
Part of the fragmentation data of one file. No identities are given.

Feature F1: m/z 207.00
strong (>30%): 71.0000 85.0000
medium (5-30%): 70.0000 84.0000 69.0000 98.0000 99.0000 113.0000 156.0000 72.0000 112.0000
weak (<5%): 83.0000 67.0000

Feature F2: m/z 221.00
strong (>30%): 71.0000 85.0000
medium (5-30%): 70.0000 69.0000 84.0000 98.0000 99.0000 112.0000 83.0000 113.0000 72.0000
weak (<5%): 67.0000 170.0000

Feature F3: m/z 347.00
strong (>30%): 71.0000 85.0000
medium (5-30%): 69.0000 99.0000 70.0000 83.0000 113.0000 97.0000 84.0000 127.0000 67.0000 98.0000 72.0000
weak (<5%): 141.0000 82.0000 111.0000 68.0000

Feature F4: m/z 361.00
strong (>30%): 71.0000 85.0000
medium (5-30%): 69.0000 99.0000 70.0000 83.0000 113.0000 97.0000 84.0000 127.0000 67.0000 98.0000 72.0000 141.0000
weak (<5%): 82.0000 111.0000 68.0000

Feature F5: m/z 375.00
strong (>30%): 71.0000 85.0000
medium (5-30%): 69.0000 99.0000 70.0000 83.0000 113.0000 97.0000 84.0000 127.0000 67.0000 98.0000 111.0000 141.0000 72.0000 82.0000
weak (<5%): 68.0000

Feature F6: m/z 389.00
strong (>30%): 71.0000 85.0000
medium (5-30%): 69.0000 99.0000 70.0000 83.0000 113.0000 97.0000 84.0000 127.0000 67.0000 111.0000 141.0000 72.0000 82.0000 98.0000
weak (<5%): 68.0000

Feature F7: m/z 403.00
strong (>30%): 71.0000 85.0000 69.0000
medium (5-30%): 99.0000 83.0000 70.0000 97.0000 113.0000 84.0000 67.0000 127.0000 111.0000 98.0000 82.0000 141.0000 68.0000 96.0000 72.0000

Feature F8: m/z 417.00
strong (>30%): 71.0000 85.0000
medium (5-30%): 69.0000 99.0000 83.0000 70.0000 97.0000 113.0000 84.0000 127.0000 67.0000 111.0000 82.0000 141.0000 98.0000 72.0000
weak (<5%): 68.0000

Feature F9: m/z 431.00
strong (>30%): 71.0000 85.0000
medium (5-30%): 69.0000 99.0000 83.0000 70.0000 97.0000 113.0000 127.0000 84.0000 67.0000 111.0000 82.0000 141.0000 98.0000 72.0000
weak (<5%): 68.0000

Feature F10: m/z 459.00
strong (>30%): 71.0000 85.0000
medium (5-30%): 69.0000 99.0000 83.0000 70.0000 97.0000 113.0000 127.0000 84.0000 67.0000 111.0000 82.0000 141.0000 98.0000 72.0000
weak (<5%): 68.0000

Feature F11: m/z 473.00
strong (>30%): 71.0000 85.0000
medium (5-30%): 69.0000 99.0000 83.0000 70.0000 97.0000 113.0000 127.0000 84.0000 67.0000 111.0000 82.0000 141.0000 72.0000 98.0000
weak (<5%): 68.0000

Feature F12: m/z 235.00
strong (>30%): 71.0000 85.0000
medium (5-30%): 70.0000 69.0000 99.0000 84.0000 98.0000 83.0000 112.0000 113.0000 72.0000
weak (<5%): 67.0000 127.0000
